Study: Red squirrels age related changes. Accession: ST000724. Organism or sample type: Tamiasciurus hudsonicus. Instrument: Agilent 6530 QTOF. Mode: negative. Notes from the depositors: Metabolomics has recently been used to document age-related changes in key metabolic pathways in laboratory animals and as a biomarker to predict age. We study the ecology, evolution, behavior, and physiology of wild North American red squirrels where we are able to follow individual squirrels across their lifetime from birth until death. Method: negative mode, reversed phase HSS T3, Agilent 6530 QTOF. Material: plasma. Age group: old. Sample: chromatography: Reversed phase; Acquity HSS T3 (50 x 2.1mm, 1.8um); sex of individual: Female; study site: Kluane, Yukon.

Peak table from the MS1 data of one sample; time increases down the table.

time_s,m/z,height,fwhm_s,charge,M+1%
1358,905.526,4.3e3,10,-,-
1358,608.362,2.9e3,3,-,-
1358,640.387,2.9e3,5,-,-
1358,620.369,2.7e3,4,-,-
1358,900.526,2.7e3,14,-,-
1358,751.441,2.6e3,6,-,-
1358,820.489,2.2e3,5,1,50
1358,803.488,2.0e3,8,-,-
1358,857.513,1.9e3,8,-,-
1358,765.464,1.8e3,4,-,-
1358,451.338,1.7e3,5,-,-
1358,761.445,1.7e3,9,-,-
1359,650.393,6.1e3,4,1,40
1359,682.425,5.9e3,3,1,44
1359,863.554,4.0e3,25,-,-
1359,774.448,3.9e3,7,1,51
1359,800.474,3.6e3,15,1,48
1359,894.544,3.1e3,6,1,48
1359,798.467,2.7e3,16,-,-
1359,745.447,1.8e3,6,-,-
1359,783.480,1.7e3,4,-,-
1359,899.536,1.6e3,4,-,-
1359,672.371,9.5e3,2,1,40
1359,842.487,7.3e3,8,-,-
1359,648.388,5.1e3,5,1,41
1359,714.504,4.9e3,6,-,-
1359,367.245,4.5e3,14,1,33
1359,595.351,4.2e3,3,-,-
1359,858.495,3.8e3,13,-,-
1359,893.547,3.5e3,10,-,-
1359,902.523,3.3e3,14,1,47
1359,832.488,2.9e3,4,-,-
1359,882.509,2.8e3,14,1,60
1359,936.540,2.7e3,13,-,-
1359,896.528,2.7e3,4,1,50
1359,918.535,2.5e3,12,1,63
1359,819.495,2.3e3,8,-,-
1359,785.468,2.2e3,10,-,-
1359,859.514,2.1e3,7,-,-
1359,731.435,2.1e3,5,-,-
1359,835.508,2.1e3,8,-,-
1359,607.454,1.8e3,2,-,-
1359,921.544,1.8e3,6,-,-
1359,954.557,1.7e3,4,-,-
1359,337.154,1.7e3,12,-,-
1359,605.437,1.7e3,5,-,-
1359,425.326,1.5e3,8,-,-
1360,654.396,6.2e3,3,1,41
1360,675.409,5.8e3,4,-,-
1360,674.389,5.7e3,4,-,-
1360,721.432,4.7e3,2,-,-
1360,676.406,4.1e3,5,-,-
1360,920.529,3.7e3,15,-,-
1360,742.436,3.7e3,3,1,43
1360,732.431,3.2e3,5,-,-
1360,868.513,2.9e3,5,-,-
1360,747.463,2.5e3,3,-,-
1360,353.305,2.1e3,3,-,-
1360,849.510,1.8e3,6,-,-
1360,679.406,1.8e3,14,-,-
1360,831.503,1.7e3,7,-,-
1360,401.291,7.2e3,3,-,-
1360,431.318,7.2e3,3,1,28
1360,417.302,3.7e3,7,1,33
1360,734.539,3.7e3,2,-,-
1360,653.391,2.6e3,3,-,-
1360,325.271,2.0e3,3,-,-
1360,657.508,2.0e3,2,-,-
1360,685.541,2.0e3,3,1,50
1360,632.368,1.7e3,4,-,-
1360,628.364,1.5e3,7,-,-
1361,647.507,8.2e3,3,1,50
1361,633.492,6.5e3,3,1,46
1361,735.425,4.3e3,6,-,-
1361,824.574,3.2e3,2,-,-
1361,285.242,2.1e3,4,-,-
1361,653.400,1.9e3,6,-,-
1361,596.359,5.9e3,4,1,49
1361,355.286,2.3e3,3,-,-
1361,443.311,1.7e3,3,-,-
1361,283.263,1.5e3,5,-,-
1362,508.341,6.9e3,5,1,45
1362,664.411,6.3e3,9,1,40
1362,287.222,3.4e3,3,-,-
1362,573.491,2.9e3,3,-,-
1362,255.232,1.8e3,3,-,-
1362,791.467,1.7e3,4,-,-
1363,636.363,6.4e3,2,-,-
1363,766.462,4.8e3,4,-,-
1363,587.507,4.2e3,3,1,46
1363,479.337,2.4e3,3,-,-
1363,309.204,2.3e3,3,-,-
1363,414.173,1.6e3,6,-,-
1363,722.441,3.4e3,7,-,-
1363,494.325,1.5e3,4,-,-
1364,734.430,7.0e3,4,1,64
1364,804.487,3.3e3,6,1,53
1364,742.446,3.0e3,6,-,-
1364,618.381,1.6e3,6,1,61
1364,433.330,1.6e3,8,-,-
